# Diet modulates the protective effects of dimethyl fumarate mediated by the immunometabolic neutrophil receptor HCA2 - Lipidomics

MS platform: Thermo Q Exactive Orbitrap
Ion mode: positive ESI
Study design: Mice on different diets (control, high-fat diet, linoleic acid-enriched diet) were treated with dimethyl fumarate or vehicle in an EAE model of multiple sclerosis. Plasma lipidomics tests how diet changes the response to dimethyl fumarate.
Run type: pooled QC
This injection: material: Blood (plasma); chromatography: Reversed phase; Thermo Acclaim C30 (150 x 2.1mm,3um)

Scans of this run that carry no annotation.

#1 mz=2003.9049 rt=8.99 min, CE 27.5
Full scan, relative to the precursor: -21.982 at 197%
```
140.2213  26
179.5951  29
184.0735  100
305.8777  41
313.4212  42
375.5058  50
399.7910  48
453.4544  42
459.9492  48
512.2013  47
531.2426  44
602.0479  53
1264.6783  59
1291.6462  57
1331.5767  68
```

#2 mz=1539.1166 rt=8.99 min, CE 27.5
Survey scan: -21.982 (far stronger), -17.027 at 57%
```
109.1016  1
113.5779  1
125.0004  3
146.9822  56
147.9861  1
159.1846  1
184.0739  100
184.0981  2
188.0079  2
198.0900  7
262.4652  1
263.2368  1
441.2423  1
465.2354  2
575.5048  14
576.5085  8
597.4873  56
598.4909  33
721.4801  25
722.4833  17
758.5648  2
780.5537  22
781.5599  16
782.5703  2
```

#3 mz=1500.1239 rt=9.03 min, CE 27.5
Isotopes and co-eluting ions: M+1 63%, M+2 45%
```
121.4979  1
125.0002  3
133.1070  1
153.0112  1
184.0739  100
248.6694  1
326.9164  1
349.1080  1
507.5517  2
507.6367  1
507.7738  1
674.5886  1
758.5640  2
771.3599  2
783.5490  2
851.7161  2
956.9652  1
```

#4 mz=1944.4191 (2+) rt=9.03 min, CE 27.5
```
357.4223  6
440.1584  7
575.5093  24
597.4895  70
598.4913  45
599.4993  9
641.9661  9
647.5074  29
648.5089  16
721.4801  55
722.4851  31
723.4849  15
758.5791  24
759.5772  9
771.4926  12
772.5068  10
780.5541  100
781.5552  58
782.5604  24
830.5720  22
831.5763  13
1517.1582  11
1880.6158  10
```

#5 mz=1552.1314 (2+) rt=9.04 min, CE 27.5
```
279.7054  10
286.5842  10
502.3307  21
575.5045  20
597.4896  77
598.4941  41
647.5078  39
648.5089  24
721.4778  60
722.4882  42
758.5753  32
759.5779  19
771.4985  25
780.5551  100
781.5605  42
830.5703  29
```

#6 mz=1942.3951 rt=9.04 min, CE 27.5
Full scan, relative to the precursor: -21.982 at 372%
```
146.9822  55
156.0964  8
184.0597  12
184.0737  79
196.4126  8
198.0895  24
352.4051  11
575.5084  16
597.4874  100
598.4911  19
611.9238  11
647.5031  40
668.6307  9
721.4766  54
771.4980  20
780.5494  74
781.5571  15
830.5739  18
1303.7382  11
1547.0913  14
```

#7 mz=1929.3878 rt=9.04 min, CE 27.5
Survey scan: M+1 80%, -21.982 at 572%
```
135.3722  8
136.5475  9
146.9816  53
146.9914  8
162.9959  10
176.5654  10
184.0739  80
198.0890  17
216.1643  10
242.8848  11
265.2449  12
421.3710  14
503.3225  16
597.4881  100
621.4862  38
662.2311  19
721.4846  69
745.4796  18
780.5562  60
781.5546  23
804.5557  23
1047.8805  17
1621.5518  23
```

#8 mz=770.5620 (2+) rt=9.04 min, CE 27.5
```
125.0001  2
184.0739  100
```

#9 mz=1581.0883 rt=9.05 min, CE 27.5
```
120.2057  11
120.9206  7
184.0740  100
185.5217  9
216.6328  12
248.0794  9
574.9869  14
741.6446  15
834.4948  14
```

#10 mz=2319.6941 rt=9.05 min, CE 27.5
```
184.0740  100
198.0890  23
231.4844  6
478.3335  12
479.3301  10
502.3319  19
575.5058  15
597.4932  17
721.4784  16
773.5898  9
776.7361  9
781.5554  12
```

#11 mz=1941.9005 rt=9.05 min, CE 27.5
```
135.0917  11
136.4557  10
146.9817  33
147.7505  9
148.8583  10
154.6084  10
184.0739  100
194.9498  12
195.9872  11
198.0890  27
274.2681  16
334.0596  15
345.5874  17
370.2701  15
370.4793  12
532.7758  17
575.5001  22
597.4844  73
721.4791  31
780.5585  51
```

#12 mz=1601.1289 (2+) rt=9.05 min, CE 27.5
```
266.4365  49
298.1831  63
705.3851  69
1023.4454  72
3116.7593  100
```

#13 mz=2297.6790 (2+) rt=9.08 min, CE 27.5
```
465.2387  2
575.5058  14
576.5092  6
597.4871  58
598.4906  26
599.4946  4
721.4801  54
722.4833  25
723.4858  5
758.5737  4
772.5880  5
773.5944  2
780.5535  100
781.5568  49
782.5599  10
1538.1036  6
1539.1263  8
1540.1205  3
```

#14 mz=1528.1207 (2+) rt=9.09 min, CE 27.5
```
443.2591  3
465.2414  4
478.3309  19
479.3351  3
502.3311  43
503.3321  12
575.5052  24
576.5042  11
597.4866  85
598.4903  34
721.4802  73
722.4845  31
723.4877  3
758.5718  47
759.5766  20
760.5823  4
770.5635  4
772.5887  5
780.5535  100
781.5547  50
782.5562  7
804.5494  3
1020.7192  5
1021.2211  5
1036.7815  3
1037.7819  3
1148.3300  3
1148.8435  16
1149.3364  6
1284.4644  3
1516.1204  4
1517.1362  7
1528.1227  16
1538.1117  4
1539.1171  4
2432.3267  3
```

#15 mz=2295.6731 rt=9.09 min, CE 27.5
```
183.6628  2
184.0737  51
185.0774  4
186.6313  2
198.0894  19
245.7782  3
309.0150  3
309.3668  3
465.2447  4
478.3281  16
479.3362  5
502.3321  18
503.3353  6
575.5043  29
576.5136  5
597.4869  100
598.4896  8
656.8316  4
721.4815  70
772.6003  5
778.0507  6
780.5538  85
781.5629  6
792.6185  5
796.5215  6
797.5239  7
1052.7699  5
1077.7454  4
1156.8287  11
1157.8375  9
1513.1792  5
```

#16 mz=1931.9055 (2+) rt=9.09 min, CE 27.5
```
328.5289  3
359.7602  3
502.3357  3
575.5078  18
576.5060  10
597.4872  68
598.4903  43
599.4964  9
623.5078  14
624.5095  4
647.5031  6
721.4808  59
722.4832  32
723.4875  6
747.5012  9
758.5701  15
772.5940  5
779.6633  4
780.5535  100
781.5587  50
782.5593  19
806.5690  16
807.5759  10
808.5780  5
1435.8998  4
1539.0853  6
1552.6052  4
2478.6438  4
```

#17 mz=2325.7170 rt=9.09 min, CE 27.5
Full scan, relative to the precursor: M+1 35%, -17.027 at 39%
```
180.5624  1
184.0739  100
185.0778  5
185.3008  1
198.0898  4
281.2072  1
351.1397  2
396.2101  2
447.2516  2
507.5088  3
507.5740  3
597.4892  4
598.4945  4
722.4898  3
735.0286  2
747.4855  2
758.5726  5
759.5764  3
777.4484  3
781.5499  3
808.5767  3
1042.5308  2
1086.5380  2
```

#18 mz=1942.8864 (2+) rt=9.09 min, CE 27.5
```
275.7198  5
383.6177  6
465.2169  6
483.5191  6
488.5928  6
575.5068  19
597.4873  75
598.4935  18
647.5044  19
648.5049  10
721.4789  64
722.4840  18
758.5812  8
771.5016  11
780.5551  100
781.5570  31
804.5728  8
830.5701  17
1516.1283  8
2141.0938  10
2182.9585  9
```

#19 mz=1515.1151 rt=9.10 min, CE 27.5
```
125.0002  4
184.0739  100
198.0895  2
758.5712  3
```

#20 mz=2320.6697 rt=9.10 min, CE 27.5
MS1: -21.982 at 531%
```
184.0734  94
198.0889  24
220.8870  20
279.1556  18
284.7564  19
288.4654  19
478.3312  31
502.3310  26
575.5079  51
597.4885  100
621.4951  38
701.5682  25
721.4825  39
780.5549  71
953.0914  29
1215.5667  28
1364.8188  32
```

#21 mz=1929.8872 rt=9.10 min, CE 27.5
```
142.6891  5
146.9823  63
153.7800  5
156.0027  5
161.3243  6
184.0744  38
198.0892  20
290.7530  6
342.9289  7
478.3308  9
502.3316  16
504.3332  7
575.5045  31
576.5154  9
597.4863  100
598.4904  26
621.4908  26
622.4852  8
721.4803  67
722.4863  14
745.4758  13
780.5519  89
781.5623  20
896.2184  9
1217.0518  8
```

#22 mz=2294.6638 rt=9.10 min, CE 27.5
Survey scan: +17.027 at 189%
```
160.8909  6
184.0742  87
193.9107  7
198.0894  78
266.1229  8
315.7849  9
443.2542  12
478.3311  60
479.3374  21
502.2633  15
502.3298  100
503.3354  24
543.7837  10
559.9022  9
575.5060  36
597.4896  18
649.4285  10
772.5953  13
777.5446  36
778.0516  30
780.5558  24
781.5458  10
796.5187  25
797.5284  16
1053.7614  11
1156.3231  33
1156.8242  53
1157.3342  43
1157.8252  14
1535.6373  14
1540.0774  14
1710.8202  12
```

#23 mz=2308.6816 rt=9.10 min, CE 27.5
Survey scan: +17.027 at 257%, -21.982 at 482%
```
184.0738  69
198.0892  23
247.0586  6
261.1463  6
261.2114  7
264.2151  6
307.7289  6
422.2925  8
478.3316  15
502.3318  16
575.5014  34
597.4873  100
598.4918  27
621.4881  26
622.4724  8
623.5048  10
721.4815  79
780.5546  80
781.5588  22
```

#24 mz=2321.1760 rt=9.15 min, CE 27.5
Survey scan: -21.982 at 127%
```
159.0525  7
184.0737  36
198.0885  23
246.5072  6
413.1574  8
478.3323  13
502.3319  23
575.5037  38
597.4867  100
598.4924  13
621.4850  20
623.5085  14
647.5062  12
721.4831  46
780.5513  61
781.5641  10
```

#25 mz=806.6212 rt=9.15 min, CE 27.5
```
60.0813  1
81.0701  1
86.0967  16
91.9510  2
95.0858  1
125.0000  2
146.9822  34
184.0739  100
185.0769  1
465.2393  1
601.5203  6
623.5026  16
747.4955  3
```

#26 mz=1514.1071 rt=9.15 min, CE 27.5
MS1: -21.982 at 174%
```
105.1998  6
172.3659  7
184.0739  100
206.7489  7
269.1767  6
322.6145  6
580.7881  7
688.6665  7
779.3366  7
887.5256  7
1060.0475  8
1297.2585  8
```

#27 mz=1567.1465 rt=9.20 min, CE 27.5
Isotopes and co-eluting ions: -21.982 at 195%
```
125.0002  3
146.9823  2
184.0739  100
185.0773  6
198.0896  2
502.3285  1
759.5775  1
808.5905  1
```

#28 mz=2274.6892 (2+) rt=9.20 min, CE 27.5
```
758.5724  100
759.5765  27
1163.3054  9
1516.1307  24
1517.1426  12
```

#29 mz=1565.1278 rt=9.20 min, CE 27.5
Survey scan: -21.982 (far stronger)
```
109.1015  2
125.0002  3
146.9822  100
164.9931  2
184.0739  84
185.0776  4
188.0087  2
198.0895  14
465.2392  8
502.3322  2
524.3148  2
575.5054  20
576.5084  9
597.3995  2
597.4871  77
598.4901  37
599.4984  2
601.5211  17
602.5242  9
621.4924  2
623.5026  75
624.5062  37
625.5137  2
721.4792  36
722.4835  19
747.4952  33
747.6172  2
748.4997  21
780.5530  34
780.6914  2
781.5562  19
782.5647  3
806.5698  31
806.7119  2
807.5728  22
1013.3256  2
```

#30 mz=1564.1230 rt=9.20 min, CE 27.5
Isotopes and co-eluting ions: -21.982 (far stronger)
```
146.9822  90
179.9786  1
184.0739  79
188.0086  2
198.0895  16
338.9583  1
441.2385  1
465.2375  8
467.2569  2
478.3262  2
502.3298  2
507.5100  2
524.3118  2
575.5037  27
576.5112  2
583.4279  2
597.4871  99
598.4905  9
599.5029  2
601.5209  23
621.4887  7
622.4897  4
623.5025  100
624.5094  6
647.5055  3
716.6868  2
721.4805  54
722.4852  5
745.4828  2
747.4955  47
748.4987  3
780.5521  45
781.5559  5
804.5546  3
806.5703  36
807.5793  2
```

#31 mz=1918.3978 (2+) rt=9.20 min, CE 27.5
```
465.2403  3
502.3305  2
575.5042  16
576.5081  7
577.5105  2
597.3464  1
597.4871  75
598.3946  1
598.4901  30
599.4964  4
721.4797  64
722.4838  27
723.4893  4
772.5845  4
773.5946  1
780.5536  100
781.4080  1
781.5562  48
782.5636  9
1325.1862  1
1538.1182  3
1539.1111  5
1540.1373  2
2518.6226  1
2519.9868  1
2821.0889  1
```

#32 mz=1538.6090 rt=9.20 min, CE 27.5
```
109.1016  1
146.9822  68
184.0738  5
188.0094  1
198.0895  8
239.2374  1
441.2403  1
465.2375  4
478.3275  1
524.3145  1
575.5045  26
576.5084  4
597.4868  100
598.4895  12
721.4800  48
722.4847  7
772.5891  1
780.5535  46
781.5564  7
```

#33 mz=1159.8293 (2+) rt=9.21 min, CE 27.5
```
184.0741  1
198.0893  3
221.1231  1
233.4689  1
465.2401  3
551.7585  1
575.5052  27
576.5071  7
597.4084  1
597.4871  100
598.4897  25
721.3509  3
721.4800  65
722.4849  18
780.5541  76
781.5582  25
1192.2628  2
1249.7904  2
1298.4827  2
1413.1594  2
1482.6329  2
```

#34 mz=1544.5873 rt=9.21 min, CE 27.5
```
125.0002  3
184.0739  100
185.0773  12
186.0783  3
198.0896  2
759.5731  1
785.5894  1
```

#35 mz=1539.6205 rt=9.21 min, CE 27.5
```
125.0001  3
146.9822  53
147.9856  1
184.0739  100
198.0896  8
263.2371  1
465.2377  2
478.3284  2
502.3313  2
575.5061  12
576.5082  9
597.4871  47
598.4904  32
599.4944  3
721.4811  23
722.4835  17
723.4864  3
758.5642  2
780.5543  18
781.5565  17
782.5666  4
```

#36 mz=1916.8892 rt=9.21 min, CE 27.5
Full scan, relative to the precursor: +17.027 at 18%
```
146.9821  47
184.0599  5
184.0736  32
198.0894  8
199.0920  5
422.2751  6
430.4768  8
478.3286  8
479.3404  8
502.3321  11
503.3330  10
575.5066  31
597.4866  100
598.4916  13
721.4795  63
780.5515  61
1497.8451  8
```

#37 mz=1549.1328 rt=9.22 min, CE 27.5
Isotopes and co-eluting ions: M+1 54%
```
124.9999  3
146.9816  2
182.9367  1
184.0739  100
185.0773  7
197.0694  1
198.0893  2
232.9400  1
240.5961  1
294.6223  1
298.9972  1
304.3960  1
305.9444  1
502.3320  5
507.4109  3
538.6586  1
572.2557  1
597.4883  2
648.9995  2
657.7418  2
790.5672  2
802.3065  2
1095.4221  2
1253.7118  2
1375.8923  2
```

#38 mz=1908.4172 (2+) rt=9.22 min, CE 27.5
```
351.5919  8
385.3170  9
452.6847  8
478.3375  9
515.3624  10
568.6727  10
597.4857  41
598.4920  19
721.4777  34
722.4794  12
758.5740  100
759.5783  30
772.5873  11
780.5531  53
781.5585  28
782.5588  15
784.5919  22
1516.1094  22
2670.2817  15
```

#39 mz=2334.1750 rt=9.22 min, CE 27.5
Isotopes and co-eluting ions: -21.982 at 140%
```
184.0741  65
198.0899  37
224.2900  6
246.3141  6
295.8698  7
502.3326  24
503.3399  10
504.3503  14
567.9041  8
575.5048  26
577.6050  9
597.4884  100
598.4916  23
601.5196  11
621.4845  12
623.5029  51
624.5093  15
647.5001  13
650.6014  8
721.4825  69
722.4812  15
747.4992  42
778.0119  8
780.5551  80
781.5640  17
804.5651  14
806.5742  35
```

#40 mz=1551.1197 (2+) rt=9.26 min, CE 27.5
```
358.5469  1
401.9926  1
452.0664  1
465.2404  4
524.3142  1
575.5048  21
576.5086  3
597.4064  1
597.4872  94
598.4908  20
599.4947  2
601.5217  7
622.4924  2
623.5029  34
624.5084  6
721.4810  71
722.4835  19
723.4961  2
747.4946  21
748.5023  5
772.5870  2
780.5543  100
781.5584  27
782.5690  3
784.5878  3
785.5959  3
804.5501  1
805.5563  2
806.5681  37
807.5740  6
1538.0889  2
1564.1298  3
2376.7373  2
```
